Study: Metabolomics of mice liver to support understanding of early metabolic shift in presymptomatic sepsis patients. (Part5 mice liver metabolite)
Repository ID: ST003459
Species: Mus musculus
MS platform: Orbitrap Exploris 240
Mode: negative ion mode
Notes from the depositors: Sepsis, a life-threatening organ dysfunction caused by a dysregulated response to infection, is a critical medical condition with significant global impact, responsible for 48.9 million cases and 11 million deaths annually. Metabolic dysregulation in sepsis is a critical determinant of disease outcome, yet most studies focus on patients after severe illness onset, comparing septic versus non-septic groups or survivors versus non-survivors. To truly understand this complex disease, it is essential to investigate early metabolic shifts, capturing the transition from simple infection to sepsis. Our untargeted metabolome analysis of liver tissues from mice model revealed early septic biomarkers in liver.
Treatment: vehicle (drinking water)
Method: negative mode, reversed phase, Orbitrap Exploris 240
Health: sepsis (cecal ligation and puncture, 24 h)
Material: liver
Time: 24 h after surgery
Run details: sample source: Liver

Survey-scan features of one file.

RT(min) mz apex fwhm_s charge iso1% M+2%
0.16 125.873 1.1e6 8 - - -
0.17 127.870 7.5e5 11 - - -
0.17 207.837 5.0e5 11 - - -
0.17 205.840 4.8e5 11 - - -
0.19 125.873 1.2e6 4 - - -
0.19 211.918 4.0e5 15 1 3 37
0.20 135.902 1.6e6 12 - - -
0.20 215.868 1.3e6 11 1 2 64
0.20 137.899 5.0e5 11 1 2 -
0.22 221.947 6.8e5 20 - - -
0.23 177.957 3.3e5 15 - - -
0.24 145.931 2.1e6 13 - - -
0.25 102.949 1.0e6 8 - - -
0.26 98.907 3.7e5 4 - - -
0.29 146.939 2.9e6 11 1 2 1
0.29 198.936 1.1e6 51 - - -
0.29 231.932 7.9e5 45 - - -
0.29 187.942 6.0e5 50 - - -
0.30 190.928 1.6e6 11 1 3 4
0.30 336.859 7.5e5 8 1 9 21
0.30 344.866 3.3e5 13 1 15 19
0.31 102.949 9.0e5 6 1 3 -
0.31 180.900 3.7e5 14 - - -
0.31 170.941 3.1e5 42 - - -
0.33 112.986 4.5e5 5 - - -
0.36 134.865 1.3e6 28 - - -
0.36 136.863 4.4e5 28 - - -
0.37 132.868 1.4e6 28 - - -
0.37 155.874 6.9e5 36 - - -
0.37 157.872 4.5e5 35 - - -
0.48 112.986 5.1e5 9 - - -
0.60 68.996 3.0e5 14 - - -
0.77 68.996 3.4e5 11 - - -
0.80 145.931 1.6e6 31 - - -
0.82 137.899 4.7e5 19 - - -
0.86 225.897 1.8e6 43 - - -
0.86 215.868 1.3e6 35 1 2 62
0.86 125.873 1.1e6 36 1 3 63
0.86 227.894 5.8e5 43 1 4 -
0.86 197.902 5.1e5 43 - - -
0.88 68.996 3.7e5 7 - - -
0.92 102.949 3.8e5 10 1 3 -
0.94 205.840 3.6e5 33 - - -
0.94 207.837 3.5e5 33 - - -
0.97 102.949 3.6e5 8 - - -
1.01 158.979 3.8e6 4 1 11 15
1.01 174.956 3.6e6 4 1 4 1
1.01 235.926 2.4e6 54 1 5 2
1.01 145.931 2.1e6 12 1 2 -
1.01 272.959 1.9e6 3 1 27 26
1.01 130.984 1.7e6 4 1 2 16
1.01 207.931 9.5e5 52 - - -
1.01 146.961 7.8e5 4 - - -
1.01 288.936 6.0e5 3 1 16 12
1.01 114.989 5.3e5 3 1 11 13
1.01 304.908 5.0e5 4 1 21 17
1.02 304.871 4.2e5 4 1 17 49
1.02 302.874 3.4e5 3 1 15 -
1.04 170.833 4.6e5 4 - - -
1.06 68.996 8.0e5 3 - - -
1.07 213.086 6.4e5 3 - - -
1.07 178.880 6.0e5 2 - - -
1.08 112.986 9.2e6 3 1 2 -
1.08 128.960 6.5e6 3 - - -
1.08 164.957 1.8e6 3 - - -
1.08 180.931 1.7e6 2 - - -
1.08 264.934 1.4e6 3 - - -
1.08 180.973 6.2e5 3 - - -
1.08 248.960 4.9e5 3 - - -
1.08 145.098 4.4e5 3 - - -
1.08 332.922 3.5e5 3 - - -
1.10 96.970 1.1e7 3 - - -
1.10 155.874 1.0e6 2 - - -
1.10 157.872 6.7e5 2 - - -
1.10 232.902 4.5e5 3 - - -
1.11 259.022 7.1e5 5 1 8 -
1.11 102.957 5.8e5 3 - - -
1.11 118.931 5.1e5 4 - - -
1.11 140.012 3.8e5 3 - - -
1.12 197.808 4.7e7 2 - - -
1.12 195.811 3.8e7 2 - - -
1.12 104.035 2.0e6 3 - - -
1.12 132.868 1.9e6 7 - - -
1.12 134.865 1.6e6 7 - - -
1.12 216.135 3.0e5 3 - - -
1.13 162.839 1.0e7 3 - - -
1.13 160.842 1.0e7 3 - - -
1.13 164.836 3.6e6 3 1 2 -
1.13 132.030 2.8e6 4 1 4 -
1.13 205.840 1.2e6 2 - - -
1.13 286.978 1.1e6 2 - - -
1.13 126.003 1.1e6 2 - - -
1.13 202.079 1.1e6 10 - - -
1.13 271.004 7.6e5 2 - - -
1.13 136.863 5.6e5 7 - - -
1.13 163.847 4.5e5 3 - - -
1.13 125.873 3.1e5 3 - - -
1.14 249.022 2.4e6 3 - - -
1.14 154.062 1.6e6 3 - - -
1.14 125.011 7.8e5 3 - - -
1.15 110.985 4.0e6 3 - - -
1.15 78.959 3.6e6 3 - - -
1.15 228.064 1.3e6 3 - - -
1.15 168.043 1.3e6 3 - - -
1.15 147.030 6.8e5 4 1 6 -
1.15 300.049 5.0e5 4 - - -
1.15 307.074 4.1e5 3 - - -
1.16 231.932 2.4e7 5 - - -
1.16 187.942 2.0e7 5 - - -
1.16 232.931 2.4e6 5 1 18 -
1.16 188.942 1.9e6 5 1 17 -
1.16 191.020 1.7e6 4 1 7 -
1.16 157.931 1.3e6 3 - - -
1.16 193.035 1.2e6 4 - - -
1.16 229.937 1.2e6 4 1 3 -
1.16 185.947 1.0e6 3 - - -
1.16 143.952 9.6e5 5 - - -
1.16 175.942 6.9e5 5 - - -
1.16 214.049 6.8e5 3 - - -
1.16 141.936 6.1e5 3 - - -
1.16 229.012 6.0e5 3 - - -
1.16 233.930 5.7e5 5 - - -
1.16 186.934 5.3e5 3 - - -
1.16 189.940 4.8e5 5 - - -
1.16 108.013 3.9e5 3 - - -
1.17 558.065 3.6e5 6 1 21 -
1.17 129.936 3.1e5 4 - - -
1.17 142.944 3.0e5 4 1 11 -
1.18 195.051 3.8e7 3 1 7 1
1.18 324.094 2.0e6 3 1 13 -
1.18 177.041 8.0e5 3 1 7 -
1.19 145.062 4.9e6 3 1 5 -
1.19 127.051 3.8e5 3 - - -
1.20 124.991 2.5e6 3 - - -
1.20 118.051 2.2e6 3 1 3 -
1.20 175.073 1.0e6 3 1 8 -
1.20 101.024 5.6e5 3 1 14 -
1.20 173.104 4.5e5 3 - - -
1.20 74.025 3.3e5 3 - - -
1.22 165.041 1.7e7 3 1 6 1
1.22 245.043 3.3e6 3 1 8 -
1.22 219.062 1.2e6 3 - - -
1.22 147.030 6.5e5 3 - - -
1.22 189.052 5.4e5 3 - - -
1.22 302.101 5.0e5 3 - - -
1.22 298.115 4.1e5 3 - - -
1.22 202.084 3.7e5 3 1 21 -
1.22 75.009 3.6e5 3 - - -
1.23 146.046 1.8e7 3 1 6 1
1.23 179.056 1.5e7 4 1 6 1
1.23 89.025 6.4e6 4 1 3 -
1.23 353.090 3.1e6 3 1 11 -
1.23 225.062 2.8e6 4 1 9 2
1.23 71.014 2.4e6 3 1 3 -
1.23 119.035 2.4e6 4 1 4 -
1.23 101.025 2.1e6 3 1 4 -
1.23 113.025 1.8e6 4 1 7 -
1.23 383.100 1.6e6 3 1 12 -
1.23 161.046 1.5e6 4 1 8 -
1.23 128.035 1.5e6 3 - - -
1.23 291.049 1.2e6 3 - - -
1.23 151.077 9.4e5 3 - - -
1.23 143.035 9.1e5 4 - - -
1.23 352.093 7.4e5 3 - - -
1.23 102.056 6.2e5 3 - - -
1.23 319.984 5.2e5 3 1 17 -
1.23 131.035 4.7e5 3 - - -
1.23 149.046 4.0e5 4 - - -
1.23 382.104 3.6e5 3 - - -
1.23 152.996 3.3e5 3 - - -
1.23 211.001 3.3e5 3 - - -
1.24 367.105 7.5e6 3 1 14 3
1.24 366.109 2.0e6 3 - - -
1.24 547.170 1.1e6 3 1 21 -
1.24 205.083 1.0e6 3 - - -
1.24 126.905 7.2e5 3 - - -
1.24 94.981 6.8e5 3 - - -
1.24 129.019 4.3e5 9 - - -
1.24 546.173 3.7e5 3 - - -
1.24 135.030 3.6e5 5 - - -
1.24 300.040 3.4e5 3 - - -
1.24 87.009 3.2e5 5 - - -
1.25 215.033 2.0e7 3 1 7 33
1.25 232.094 9.5e5 3 1 9 -
1.25 224.804 4.7e5 3 - - -
1.25 226.802 3.6e5 3 - - -
1.26 139.985 3.2e5 3 - - -
1.27 112.986 4.7e6 10 1 2 -
1.27 68.996 1.1e6 5 - - -
1.27 209.067 3.5e5 3 - - -
1.27 339.110 3.4e5 3 - - -
1.28 293.049 1.2e6 4 1 8 -
1.28 203.067 5.6e5 3 - - -
1.29 155.874 1.2e6 4 - - -
1.29 157.872 8.5e5 4 - - -
1.30 267.944 3.4e5 3 - - -
1.32 303.921 5.3e5 3 1 8 62
1.32 293.013 3.3e5 3 - - -
1.33 162.839 8.1e5 10 1 3 34
1.33 160.842 7.7e5 10 - - -
1.33 273.910 5.4e5 5 - - -
1.33 275.907 3.5e5 4 - - -
1.34 185.022 7.5e6 3 1 4 1
1.34 256.060 5.3e6 3 1 9 33
1.34 334.076 2.0e6 3 1 12 2
1.34 406.112 1.9e6 2 1 14 -
1.34 68.996 9.2e5 11 1 1 -
1.34 283.078 6.4e5 3 1 8 -
1.34 220.083 5.2e5 3 1 9 -
1.34 119.035 4.0e5 6 - - -
1.34 110.985 3.0e5 2 - - -
1.35 309.887 5.3e5 3 - - -
1.35 311.884 3.1e5 3 - - -
1.36 152.002 3.2e5 3 - - -
1.37 157.037 1.3e6 3 1 5 -
1.39 189.088 6.7e5 3 - - -
1.39 215.160 4.0e5 3 - - -
1.40 206.103 6.8e5 3 1 10 -
1.40 146.082 4.0e5 3 - - -
1.44 215.869 3.3e5 3 - - -
1.47 334.076 1.2e6 3 1 12 2
1.47 256.059 1.2e6 4 1 9 35
1.47 160.062 7.3e5 3 - - -
1.47 159.078 4.0e5 3 - - -
1.51 344.947 7.4e5 3 1 9 58
1.51 273.911 4.6e5 3 - - -
1.51 354.976 4.1e5 3 1 11 36
1.51 237.934 3.5e5 3 - - -
1.51 275.907 3.1e5 3 - - -
1.53 225.897 9.8e5 4 1 3 31
1.53 135.902 8.1e5 5 - - -
1.53 215.869 7.4e5 4 - - -
1.53 125.873 6.4e5 4 - - -
1.53 217.866 5.0e5 4 - - -
1.53 127.870 4.4e5 4 - - -
1.54 198.936 5.1e5 50 - - -
1.54 177.903 3.5e5 2 - - -
1.55 187.942 1.5e6 7 - - -
1.55 247.094 9.1e5 2 - - -
1.55 68.996 7.7e5 11 - - -
1.55 88.040 4.5e5 3 - - -
1.55 244.167 4.3e5 2 - - -
1.55 426.084 4.1e5 2 - - -
1.55 99.009 3.9e5 2 - - -
1.55 274.104 3.3e5 2 - - -
1.55 191.020 3.0e5 3 - - -
1.57 305.013 2.7e6 3 1 9 2
1.57 226.996 2.2e6 3 1 8 33
1.57 173.009 7.4e5 3 1 8 -
1.59 115.004 7.2e5 2 1 3 -
1.59 166.018 5.8e5 4 - - -
1.60 133.014 5.6e6 3 1 4 1
1.63 275.089 3.2e5 3 1 10 -
1.68 205.840 3.9e5 12 - - -
1.74 215.868 1.2e6 12 1 2 2
1.74 125.873 1.1e6 12 1 2 65
1.74 207.837 4.0e5 12 - - -
1.74 197.902 3.7e5 12 - - -
1.74 137.899 3.7e5 19 - - -
1.75 225.897 1.5e6 12 - - -
1.75 135.902 1.3e6 19 - - -
1.75 207.931 5.5e5 19 1 3 2
1.77 102.949 3.1e5 16 - - -
1.80 235.926 1.6e6 19 1 4 -
1.80 217.866 7.7e5 12 - - -
1.80 227.894 5.1e5 12 - - -
1.83 332.068 2.3e6 3 - - -
1.83 145.931 1.6e6 18 1 2 -
1.83 260.994 1.2e6 3 - - -
1.83 217.004 5.1e5 3 - - -
1.83 378.073 4.7e5 3 - - -
1.83 262.002 4.5e5 3 - - -
1.83 288.078 4.4e5 3 - - -
1.83 270.010 3.3e5 3 - - -
1.83 251.973 3.0e5 3 - - -
1.91 225.897 1.3e6 6 1 3 33
1.91 215.868 1.0e6 6 1 2 61
1.91 203.104 4.4e5 3 1 7 -
1.91 207.837 3.4e5 6 - - -
1.91 205.840 3.2e5 6 - - -
1.91 197.902 3.1e5 6 - - -
1.93 206.973 8.5e5 28 - - -
1.94 178.978 8.7e5 28 - - -
1.94 160.842 6.3e5 8 1 3 98
1.96 68.996 1.1e6 13 1 1 -
1.96 89.024 3.8e5 23 - - -
1.97 317.937 2.7e6 4 1 8 63
1.97 327.965 1.9e6 4 1 10 30
1.97 337.994 1.3e6 3 1 12 2
1.97 132.868 5.8e5 24 - - -
1.97 134.865 5.3e5 12 - - -
1.97 155.874 4.3e5 10 - - -
1.97 309.041 3.3e5 3 1 12 -
2.03 215.868 1.3e6 5 - - -
2.03 125.873 1.1e6 5 1 2 62
2.03 217.866 8.9e5 5 - - -
2.03 205.840 4.8e5 5 - - -
2.03 207.837 4.5e5 5 - - -
2.04 225.897 1.3e6 5 1 3 35
2.04 135.902 1.1e6 5 1 1 33
2.04 197.902 3.9e5 5 - - -
2.08 171.947 3.1e5 6 - - -
2.08 213.889 2.9e5 10 - - -
2.09 89.024 3.4e7 4 1 3 1
2.09 187.042 3.1e6 4 1 6 1
2.09 186.046 7.2e5 4 1 3 28
2.09 232.976 4.9e5 4 1 5 19
2.09 178.920 4.8e5 6 - - -
2.09 202.079 4.6e5 4 1 16 -
2.09 268.978 3.6e5 4 - - -
2.11 231.967 2.7e6 4 1 3 1
2.11 243.968 1.6e6 4 - - -
2.11 227.937 3.9e5 4 - - -
2.11 313.004 3.0e5 4 1 11 -
2.12 231.099 4.6e5 3 1 12 -
2.13 68.996 6.1e5 9 - - -
2.21 217.119 3.5e5 4 1 10 -
2.24 68.996 4.0e5 3 - - -
2.33 145.931 1.8e6 18 - - -
2.34 178.978 7.8e5 141 1 4 -
2.34 68.996 5.9e5 8 - - -
2.34 292.966 5.3e5 3 - - -
2.34 155.874 3.6e5 11 - - -
2.34 102.949 2.9e5 17 1 3 -
2.39 127.870 7.2e5 18 - - -
2.49 306.077 8.2e5 4 1 9 4
2.50 68.996 6.6e5 16 1 1 -
2.50 162.839 3.1e5 7 1 3 31
2.51 111.020 6.7e5 4 1 5 -
2.56 207.837 5.6e5 22 1 2 33
2.56 205.840 5.2e5 21 - - -
2.63 128.035 1.5e6 4 1 5 -
2.63 252.900 1.2e6 4 - - -
2.63 262.929 1.0e6 5 1 6 34
2.63 254.897 7.3e5 4 - - -
2.63 272.958 5.5e5 5 1 7 -
2.63 288.877 5.3e5 4 1 5 88
2.63 228.968 2.9e5 5 1 9 -
2.73 258.182 3.0e5 5 1 13 -
2.78 127.870 9.1e5 21 - - -
2.81 68.996 3.8e5 5 - - -
2.85 287.926 9.1e5 4 1 7 63
2.85 297.955 6.2e5 5 1 9 30
2.85 307.984 3.9e5 5 1 10 -
2.87 68.996 5.2e5 4 - - -
2.93 102.949 3.1e5 10 - - -
3.06 245.114 3.4e5 5 1 11 -
3.09 68.996 4.0e5 4 - - -
3.09 187.109 3.7e5 5 1 9 -
3.13 68.996 4.0e5 4 - - -
3.26 137.899 5.5e5 36 - - -
3.26 129.936 3.4e5 4 1 7 -
3.37 68.996 4.0e5 11 - - -
3.49 102.949 3.3e5 20 1 3 -
3.53 225.897 2.2e6 79 1 3 32
3.53 215.868 1.9e6 57 1 2 64
3.53 135.902 1.8e6 85 1 3 32
3.53 125.873 1.6e6 57 - - -
3.53 127.870 1.0e6 69 1 2 15
3.53 197.902 5.6e5 78 1 2 -
3.53 100.934 3.7e5 3 - - -
3.53 129.936 3.1e5 3 - - -
3.61 68.996 3.9e5 7 - - -
3.71 102.949 3.6e5 9 - - -
3.72 68.996 4.0e5 7 - - -
3.74 207.931 8.2e5 101 - - -
3.80 167.021 5.6e5 5 1 6 -
3.84 275.010 5.7e5 4 - - -
3.84 68.996 5.0e5 7 - - -
3.91 89.025 3.9e5 8 - - -
4.02 285.073 1.1e6 4 - - -
4.02 68.996 6.5e5 12 - - -
4.04 380.224 4.0e5 4 1 17 -
4.05 134.865 3.3e5 31 - - -
4.13 132.868 4.0e5 44 - - -
4.15 235.926 2.5e6 93 - - -
4.19 360.099 3.0e6 3 1 16 3
4.19 145.931 2.7e6 47 1 2 1
4.19 275.010 2.1e6 5 - - -
4.19 406.104 1.3e6 3 1 16 3
4.19 231.020 7.5e5 4 1 4 -
4.19 276.018 6.6e5 5 1 10 7
4.19 316.109 5.9e5 3 1 12 -
4.19 491.194 4.3e5 3 1 22 -
4.20 146.939 1.1e6 256 - - -
4.20 89.024 5.1e5 44 - - -
4.20 474.092 4.8e5 5 1 19 -
4.20 102.949 3.7e5 33 - - -
4.20 265.989 3.5e5 4 1 9 35
4.20 264.981 3.4e5 5 - - -
4.26 217.119 4.2e5 4 1 9 -
4.28 135.031 2.5e6 3 1 6 -
4.28 145.931 1.3e6 8 - - -
4.30 206.973 7.9e5 140 - - -
4.34 215.868 1.1e6 6 1 2 64
4.34 125.873 9.1e5 6 1 3 65
4.34 205.840 3.0e5 6 - - -
4.34 207.837 3.0e5 6 - - -
4.41 217.119 1.2e6 4 1 9 -
4.41 68.996 1.1e6 20 1 1 -
